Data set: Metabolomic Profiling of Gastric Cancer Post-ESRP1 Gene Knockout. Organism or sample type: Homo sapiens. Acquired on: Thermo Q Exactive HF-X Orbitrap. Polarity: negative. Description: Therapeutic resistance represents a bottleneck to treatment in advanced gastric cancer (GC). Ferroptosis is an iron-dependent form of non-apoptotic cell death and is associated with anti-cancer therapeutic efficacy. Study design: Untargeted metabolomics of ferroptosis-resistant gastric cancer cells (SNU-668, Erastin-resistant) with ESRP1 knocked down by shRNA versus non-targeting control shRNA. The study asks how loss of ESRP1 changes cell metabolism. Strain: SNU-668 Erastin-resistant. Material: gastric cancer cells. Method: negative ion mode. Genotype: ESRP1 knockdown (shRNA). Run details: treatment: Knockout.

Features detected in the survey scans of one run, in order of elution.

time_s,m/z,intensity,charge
224,219.845,4.8e5,-
224,197.756,3.0e5,-
224,96.969,1.4e6,-
224,358.198,3.6e5,-
224,92.927,2.8e6,-
224,96.959,2.4e6,-
225,128.891,2.1e6,-
225,810.821,4.7e5,1
225,125.872,3.9e5,-
226,80.974,2.6e6,-
226,197.859,2.9e5,-
226,811.322,4.8e5,-
226,286.177,3.2e5,-
226,96.959,2.3e6,-
226,110.925,1.4e6,-
226,742.823,4.0e5,2
227,164.839,3.4e5,-
227,745.337,1.1e6,1
227,187.873,7.6e5,-
227,108.901,5.1e5,-
227,189.870,5.0e5,-
228,102.956,2.0e6,-
228,500.308,2.9e5,-
228,300.099,4.7e5,-
228,263.140,3.5e5,-
228,318.109,2.0e6,1
228,90.986,7.5e5,-
228,342.167,3.2e5,-
228,92.927,2.9e6,-
229,96.959,2.4e6,-
229,111.019,1.4e6,-
229,588.215,3.3e5,-
229,108.901,5.8e5,-
230,197.859,3.1e5,-
230,128.891,2.3e6,-
230,92.927,3.0e6,-
230,388.201,4.4e5,1
231,96.959,2.3e6,-
231,80.974,2.5e6,-
231,89.008,3.6e5,-
232,120.954,1.3e6,-
232,188.092,9.1e5,-
232,484.241,8.5e5,-
232,108.901,5.8e5,-
232,131.070,8.6e5,-
233,110.925,1.5e6,-
233,91.019,7.7e5,-
233,197.860,3.0e5,-
233,155.910,2.9e6,-
233,211.830,4.2e5,-
233,344.182,4.8e5,-
234,530.246,3.3e6,1
234,80.974,2.5e6,-
234,102.956,2.2e6,-
234,215.868,1.8e6,-
234,163.897,6.5e5,-
234,221.842,3.3e5,-
235,444.246,6.6e5,1
235,96.959,2.2e6,-
235,92.927,3.1e6,-
235,128.891,2.7e6,-
235,226.966,9.9e5,-
236,120.954,1.4e6,-
236,358.198,7.6e5,1
236,273.128,2.9e6,1
236,96.959,2.4e6,-
237,159.981,3.0e5,-
237,659.252,6.8e5,1
237,128.034,1.2e6,-
238,159.065,2.1e6,-
238,130.983,1.5e6,-
238,90.986,7.9e5,-
238,197.756,3.0e5,-
238,110.925,1.6e6,-
238,164.839,4.1e5,-
239,743.405,6.5e5,-
239,306.047,5.3e5,1
239,243.171,7.5e5,1
239,259.130,8.3e5,-
239,285.989,6.0e5,1
239,296.018,5.3e5,1
239,250.025,5.1e5,-
239,228.043,6.4e5,-
239,74.024,5.0e5,-
240,128.891,2.8e6,-
240,108.901,6.4e5,-
241,197.756,3.1e5,-
241,110.925,1.6e6,-
242,92.927,3.2e6,-
242,96.959,2.2e6,-
242,80.974,2.8e6,-
242,241.119,5.5e5,-
243,110.925,1.8e6,-
243,394.161,3.7e6,1
243,111.019,1.6e6,-
243,90.987,7.6e5,-
243,96.969,1.3e6,-
243,89.039,3.4e5,-
244,80.974,2.7e6,-
244,92.927,3.2e6,-
244,120.954,1.4e6,-
245,110.925,1.8e6,-
245,197.859,3.2e5,-
245,80.974,2.7e6,-
245,120.954,1.5e6,-
245,221.851,6.7e5,-
245,164.839,3.7e5,-
245,344.182,2.6e6,1
245,217.865,1.2e6,-
245,259.130,1.1e6,-
245,159.981,4.4e5,-
245,187.097,3.6e5,-
246,92.927,3.3e6,-
246,128.891,3.2e6,-
246,197.755,3.3e5,-
246,102.956,2.3e6,-
246,80.974,2.6e6,-
246,82.971,1.2e6,-
246,91.007,3.3e5,-
247,401.240,2.5e6,1
247,338.245,1.1e6,1
248,92.927,3.5e6,-
248,111.019,1.4e6,-
248,223.848,6.6e5,-
248,80.974,2.7e6,-
249,130.983,1.6e6,-
249,90.986,8.2e5,-
249,164.839,3.4e5,-
249,91.000,5.5e5,-
250,80.974,3.0e6,-
250,91.019,8.2e5,-
250,320.161,3.7e5,-
250,94.924,2.5e6,-
250,243.171,5.1e5,-
251,90.986,7.9e5,-
251,130.983,1.6e6,-
251,92.927,3.4e6,-
251,91.019,7.6e5,-
251,91.006,3.5e5,-
252,289.101,1.0e6,1
252,333.091,4.7e5,-
252,92.927,3.5e6,-
252,102.956,2.1e6,-
253,80.974,3.4e6,-
253,96.959,2.1e6,-
253,110.925,2.0e6,-
253,89.039,3.5e5,-
254,644.262,3.5e5,2
255,241.119,1.6e6,1
255,110.925,1.9e6,-
255,293.114,1.4e6,1
255,989.362,4.5e5,2
255,358.198,2.9e5,-
255,197.859,3.2e5,-
256,267.073,1.5e6,-
257,1034.828,4.0e5,-
257,96.959,1.9e6,-
258,120.954,1.7e6,-
258,89.008,3.5e5,-
258,1034.493,3.0e5,-
258,102.956,2.3e6,-
258,110.898,6.0e5,-
259,82.971,1.4e6,-
259,197.860,3.2e5,-
259,89.039,3.4e5,-
259,92.927,3.6e6,-
259,102.956,2.3e6,-
259,130.983,1.4e6,-
259,110.925,2.2e6,-
260,751.314,5.6e5,2
260,660.309,5.6e5,2
260,112.985,3.5e6,-
261,501.284,4.2e5,-
261,80.974,2.8e6,-
261,436.172,5.1e5,-
261,415.219,2.9e5,-
261,110.925,2.1e6,-
261,96.959,2.0e6,-
261,94.924,2.8e6,-
262,601.283,4.8e5,1
262,92.927,3.5e6,-
263,93.007,6.0e5,-
263,80.974,3.5e6,-
264,96.959,1.8e6,-
264,120.954,1.6e6,-
264,90.987,8.1e5,-
264,217.108,4.5e5,-
264,108.901,9.8e5,-
265,203.128,4.4e5,-
265,110.925,2.2e6,-
266,131.070,5.6e5,-
266,538.287,2.9e5,-
266,378.167,4.9e5,1
266,91.006,3.3e5,-
267,112.985,3.5e6,-
267,110.925,2.3e6,-
267,111.019,1.5e6,-
268,120.954,1.7e6,-
268,102.956,2.4e6,-
268,110.925,2.2e6,-
